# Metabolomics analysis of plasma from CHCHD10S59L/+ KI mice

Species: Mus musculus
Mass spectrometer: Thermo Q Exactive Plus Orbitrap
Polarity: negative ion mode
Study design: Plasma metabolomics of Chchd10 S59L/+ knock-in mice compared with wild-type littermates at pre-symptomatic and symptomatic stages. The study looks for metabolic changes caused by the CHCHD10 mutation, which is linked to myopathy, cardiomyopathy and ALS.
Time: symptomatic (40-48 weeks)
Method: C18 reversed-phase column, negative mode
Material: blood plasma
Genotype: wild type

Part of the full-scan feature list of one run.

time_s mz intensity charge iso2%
666 255.161 2.9e5 - -
667 597.325 2.1e5 - -
667 592.290 4.0e5 1 -
667 343.213 2.3e5 - -
667 327.172 2.0e5 1 -
667 309.208 1.9e5 - -
667 250.106 2.6e5 - -
668 409.272 1.1e6 1 -
668 309.171 4.5e5 1 -
668 225.113 3.9e5 - -
668 370.233 1.9e5 - -
668 173.118 7.3e5 1 -
668 636.317 3.5e5 1 -
668 327.182 3.2e5 - -
668 367.261 2.6e5 1 -
668 495.218 2.2e5 1 -
668 353.034 1.8e5 - -
668 411.076 4.8e5 1 -
668 118.926 3.1e5 - -
668 427.282 2.8e5 1 -
668 439.283 2.6e5 - -
669 191.107 4.4e5 1 -
669 285.171 2.5e5 - -
669 171.102 2.5e5 - -
669 313.098 2.4e5 - -
669 319.114 7.8e5 1 -
669 387.102 3.0e5 - -
669 483.218 4.6e5 1 -
670 214.145 6.9e5 1 -
670 395.206 3.8e5 1 -
670 287.187 2.6e5 - -
670 323.148 6.0e5 1 -
670 554.382 4.6e5 1 -
670 345.229 3.5e5 - -
670 640.328 2.6e5 1 -
670 391.136 1.7e5 - -
670 327.229 2.8e5 1 -
670 533.197 2.4e5 - -
670 346.297 1.9e5 1 -
671 512.371 4.7e5 1 -
671 608.302 2.7e5 1 50
671 465.209 5.4e5 1 -
671 459.192 1.8e5 - -
672 270.208 2.4e5 - -
672 352.213 1.8e5 - -
672 199.043 5.5e5 - -
672 331.192 6.2e5 1 -
673 255.122 7.6e5 1 -
673 190.928 4.5e5 - -
673 253.145 4.1e5 1 -
673 323.187 3.5e5 - -
673 388.271 3.4e5 - -
673 342.229 2.9e5 1 -
673 258.172 2.0e5 - -
673 323.109 2.0e5 - -
674 452.278 2.9e5 - -
674 387.243 2.3e5 - -
674 401.124 2.0e5 - -
674 367.213 3.4e5 - -
674 241.145 2.3e5 - -
674 329.177 2.2e5 - -
674 393.229 1.7e5 - -
674 132.942 2.2e5 - -
674 275.006 1.7e5 - -
675 146.960 5.3e5 - -
675 185.118 3.5e5 - -
675 372.240 6.7e5 1 -
675 410.222 6.6e5 1 30
675 257.176 2.0e5 - -
675 353.198 6.3e5 1 -
675 259.192 5.7e5 1 -
675 333.169 3.8e5 - -
675 118.926 3.2e5 - -
676 213.149 7.4e5 1 -
676 399.203 5.2e5 - -
676 488.239 4.1e5 - -
676 239.165 2.1e5 - -
676 393.240 1.8e5 - -
676 354.229 5.1e5 1 -
677 117.918 8.2e5 - -
677 115.932 1.9e5 - -
677 211.134 6.6e5 1 -
677 359.264 1.8e5 - -
677 283.153 7.7e5 1 -
677 289.203 3.5e5 1 -
677 351.141 3.0e5 - -
678 227.129 6.2e5 1 -
678 199.134 3.3e5 - -
678 270.172 2.0e5 - -
678 256.192 1.0e6 1 -
678 339.193 7.2e5 - -
678 237.150 2.8e5 - -
678 363.219 2.2e5 - -
679 545.280 3.8e5 1 39
679 195.139 1.1e6 - -
679 307.117 8.0e5 1 -
679 409.272 3.2e5 - -
679 118.926 2.9e5 - -
680 375.104 2.0e5 - -
680 228.161 3.0e5 - -
681 399.134 2.4e5 - -
681 374.255 5.1e5 - -
681 467.122 1.7e5 - -
681 405.151 7.9e5 - -
681 307.203 1.8e5 - -
682 325.203 5.2e5 - -
682 283.192 1.9e5 - -
682 329.152 3.0e5 1 -
682 473.139 2.7e5 1 -
682 565.127 1.9e5 - -
682 309.171 9.4e5 1 -
682 220.146 8.7e5 1 -
682 497.139 5.0e5 1 -
682 423.135 4.1e5 - -
682 242.140 3.9e5 - -
682 393.102 3.1e5 - -
682 491.122 2.6e5 - -
682 351.135 2.2e5 - -
682 587.360 1.9e5 - -
683 316.156 1.7e5 - -
683 341.197 3.7e5 1 -
683 399.203 5.9e5 1 -
684 259.192 8.7e5 1 -
684 359.208 2.0e5 - -
684 323.223 6.2e5 1 -
684 146.960 5.4e5 - -
684 429.250 1.7e5 1 -
685 118.926 3.1e5 - -
685 344.245 6.5e5 1 -
685 263.129 2.1e5 - -
685 271.192 3.1e5 1 -
685 634.301 2.8e5 1 -
685 497.234 1.8e5 1 -
685 411.287 7.5e5 1 -
686 239.165 3.1e5 - -
686 281.140 2.1e5 - -
686 285.165 2.0e5 - -
686 287.223 1.9e5 - -
686 664.310 9.1e5 1 10
686 732.297 3.5e5 1 -
686 340.213 2.2e5 - -
686 292.154 2.1e5 - -
687 211.134 7.2e5 1 -
687 798.269 1.7e5 1 -
687 299.187 9.4e5 1 -
687 173.926 4.2e5 - -
687 331.214 2.6e5 1 -
688 730.281 4.4e5 - -
688 230.986 2.5e5 - -
688 254.906 7.5e5 - -
688 118.926 2.7e5 - -
689 354.228 2.2e5 1 -
689 342.229 2.6e5 1 -
689 258.900 2.4e5 - -
689 333.129 9.1e5 1 -
689 256.903 7.6e5 - -
689 401.117 4.1e5 - -
689 395.100 2.1e5 - -
689 225.149 2.0e5 - -
690 327.113 3.2e5 - -
690 626.332 1.7e5 - -
690 267.161 5.4e5 - -
690 284.224 2.3e5 1 -
690 347.185 3.8e5 - -
691 394.891 1.8e5 - -
691 329.198 1.1e6 1 -
691 270.172 4.1e5 1 -
691 351.180 3.0e5 1 -
692 421.222 4.0e5 1 -
692 335.224 2.2e5 - -
692 377.234 3.6e5 - -
692 255.161 3.2e5 1 -
692 405.265 3.9e5 - -
692 326.904 1.8e5 - -
693 240.161 4.3e5 - -
693 323.224 1.7e5 - -
693 118.926 3.1e5 - -
693 295.155 1.7e5 - -
694 212.129 1.9e5 - -
694 326.234 4.5e5 1 -
694 355.250 3.6e5 - -
694 416.375 3.0e5 1 -
694 552.296 2.5e5 - -
694 263.166 2.4e5 1 -
694 251.129 1.7e5 - -
695 349.203 7.1e5 1 -
695 228.161 2.9e5 - -
695 187.133 8.4e5 - -
695 227.165 9.5e5 1 -
695 252.161 2.5e5 - -
695 352.250 1.9e5 - -
696 343.250 8.2e5 1 -
696 256.156 6.4e5 1 -
696 338.196 4.4e5 1 -
696 201.149 4.0e5 - -
696 303.218 2.3e5 - -
696 341.234 2.2e5 - -
696 337.164 2.2e5 1 -
696 157.086 4.0e5 - -
696 100.932 3.3e5 - -
697 239.165 4.6e5 - -
697 373.203 1.8e5 - -
697 229.181 9.4e5 1 -
697 354.229 9.3e5 1 -
697 407.281 1.1e6 1 6
697 281.137 5.3e5 - -
698 543.256 4.0e5 1 -
698 741.096 2.2e5 1 -
698 283.156 2.1e5 - -
698 655.149 2.1e5 - -
698 118.926 3.0e5 - -
698 290.140 2.7e5 - -
698 333.137 2.4e5 - -
698 611.244 2.1e5 1 -
698 253.145 3.5e5 1 -
699 473.253 7.0e5 1 -
699 351.180 5.0e5 - -
699 511.249 4.4e5 - -
699 293.213 2.9e5 - -
699 405.265 2.4e5 - -
699 370.014 2.3e5 - -
699 541.241 2.0e5 - -
699 114.933 5.4e5 - -
699 342.229 2.4e5 1 -
699 171.102 2.0e5 - -
699 387.240 1.9e5 - -
699 395.206 3.2e5 1 -
699 385.235 1.7e5 - -
699 512.252 1.8e5 - -
700 307.192 7.6e5 1 -
700 379.211 2.8e5 1 -
700 245.176 1.8e5 - -
700 118.926 2.5e5 - -
700 237.150 5.1e5 1 -
700 395.292 1.9e5 1 -
701 208.098 2.0e5 - -
701 225.150 4.4e5 1 -
701 254.177 1.8e5 - -
701 354.239 2.2e5 - -
701 197.118 1.9e5 - -
702 118.926 2.9e5 - -
702 282.208 2.6e5 - -
702 341.196 1.7e5 - -
702 273.208 6.6e5 1 -
702 241.145 3.4e5 1 -
703 316.250 1.1e6 1 -
703 351.218 5.6e5 - -
703 357.208 1.8e5 - -
703 411.238 2.2e5 1 -
703 251.166 1.8e5 - -
703 554.311 4.4e5 1 -
703 313.203 2.1e5 - -
703 257.049 6.9e5 - -
703 286.052 3.3e5 - -
704 403.213 1.8e5 1 -
704 193.087 1.7e5 - -
704 517.131 5.4e5 1 -
705 315.218 2.2e5 - -
705 622.337 1.9e5 1 -
705 415.274 1.8e5 - -
705 511.249 4.7e5 1 -
705 351.180 4.0e5 - -
705 620.321 3.5e5 - -
705 118.926 2.8e5 - -
705 104.953 2.4e5 - -
706 354.229 4.8e5 1 -
706 308.224 2.1e5 - -
706 256.192 3.6e5 - -
706 249.150 2.0e5 - -
706 339.218 4.7e5 1 -
706 365.195 5.1e5 1 -
706 381.193 2.4e5 - -
706 323.223 1.7e5 - -
707 429.250 3.2e5 - -
707 415.133 1.8e5 - -
707 347.146 3.7e5 1 -
708 455.275 4.9e5 1 -
708 523.262 2.6e5 1 -
708 293.176 1.7e5 - -
709 556.327 5.5e5 1 -
709 132.922 7.6e5 - -
709 269.176 3.6e5 1 -
709 301.203 1.7e5 - -
710 377.271 3.0e5 1 -
710 118.926 2.6e5 - -
711 466.257 2.1e5 - -
712 333.208 7.5e5 1 -
712 437.291 7.1e5 1 -
713 241.181 8.0e5 - -
713 340.250 2.1e5 - -
713 377.195 7.3e5 1 -
713 279.160 3.8e5 - -
713 118.926 2.5e5 - -
713 284.224 1.8e5 - -
713 437.268 1.7e5 1 -
713 646.299 7.7e5 1 -
713 355.211 6.3e5 1 -
713 349.203 4.7e5 1 -
713 423.199 2.6e5 1 -
713 445.183 2.4e5 1 -
713 197.118 2.3e5 - -
713 209.118 2.2e5 - -
713 714.286 2.7e5 1 -
714 311.185 6.9e5 1 -
714 379.172 2.4e5 1 -
714 379.224 7.5e5 1 -
714 433.183 5.3e5 1 -
714 501.171 2.3e5 1 -
714 367.250 2.0e5 - -
715 169.086 2.0e5 - -
715 118.926 2.7e5 - -
716 487.344 2.3e5 1 -
716 648.315 9.6e5 1 -
716 349.239 3.0e5 - -
716 342.229 2.7e5 - -
716 716.302 3.7e5 1 -
716 283.153 6.4e5 1 -
716 351.141 2.0e5 - -
717 301.239 3.0e5 1 -
717 173.926 3.8e5 - -
718 201.149 4.6e5 - -
718 353.234 3.0e5 - -
718 253.145 3.0e5 1 -
718 602.311 2.2e5 1 -
718 348.232 1.9e5 - -
718 270.208 3.8e5 1 -
718 118.926 3.1e5 - -
718 277.181 1.9e5 1 -
719 470.349 2.0e5 1 -
720 441.182 2.0e5 1 -
720 307.153 1.1e6 1 -
720 447.199 8.0e5 - -
720 327.218 5.6e5 1 -
720 250.112 3.5e5 - -
720 279.161 3.4e5 - -
720 515.186 3.1e5 - -
720 315.182 2.1e5 - -
720 355.211 6.8e5 1 -
720 375.141 3.1e5 - -
720 423.199 2.1e5 1 -
721 391.138 3.4e5 1 -
721 118.926 3.0e5 - -
721 409.133 2.3e5 1 -
721 359.209 2.1e5 - -
721 448.202 1.7e5 - -
721 445.183 8.9e5 1 -
721 209.118 5.0e5 - -
721 513.170 3.2e5 1 -
721 439.166 2.6e5 1 -
721 507.153 2.2e5 - -
722 241.181 4.7e5 1 -
722 437.291 6.1e5 1 -
722 227.165 3.3e5 1 -
722 359.245 2.4e5 1 -
722 483.363 2.3e5 1 -
723 283.192 9.0e5 1 -
723 391.286 2.8e5 1 -
723 285.208 3.0e5 1 -
723 118.926 2.5e5 - -
723 373.203 3.7e5 1 -
723 90.932 3.5e5 - -
723 304.192 2.9e5 1 -
724 211.134 3.1e5 - -
724 313.239 1.1e6 1 -
724 381.227 2.2e5 - -
725 361.161 3.2e5 1 -
725 118.926 2.8e5 - -
725 341.234 2.3e5 - -
725 293.174 8.6e5 1 -
725 347.185 4.1e5 1 -
725 359.187 2.0e5 - -
725 384.276 2.0e5 1 -
725 295.192 2.2e5 - -
726 367.192 2.2e5 1 -
726 382.244 3.4e5 - -
726 340.250 1.0e6 1 -
726 118.926 3.0e5 - -
727 449.228 3.3e5 1 -
727 672.315 3.1e5 1 -
727 696.314 2.7e5 - -
727 441.316 2.8e5 - -
727 369.227 1.8e5 - -
727 517.215 1.7e5 - -
728 405.229 6.4e5 1 -
728 345.133 3.3e5 1 -
728 375.255 6.9e5 1 -
729 543.256 6.5e5 1 -
729 229.145 3.6e5 1 -
729 611.244 2.6e5 1 -
729 391.287 2.0e5 1 -
729 114.989 1.9e5 - -
730 117.918 8.4e5 - -
730 221.155 3.4e5 - -
730 429.196 2.1e5 - -
730 335.185 1.7e5 - -
731 383.242 5.4e5 1 -
731 325.239 2.2e5 1 -
731 298.239 2.0e5 - -
731 298.979 2.9e5 - -
731 451.230 1.7e5 - -
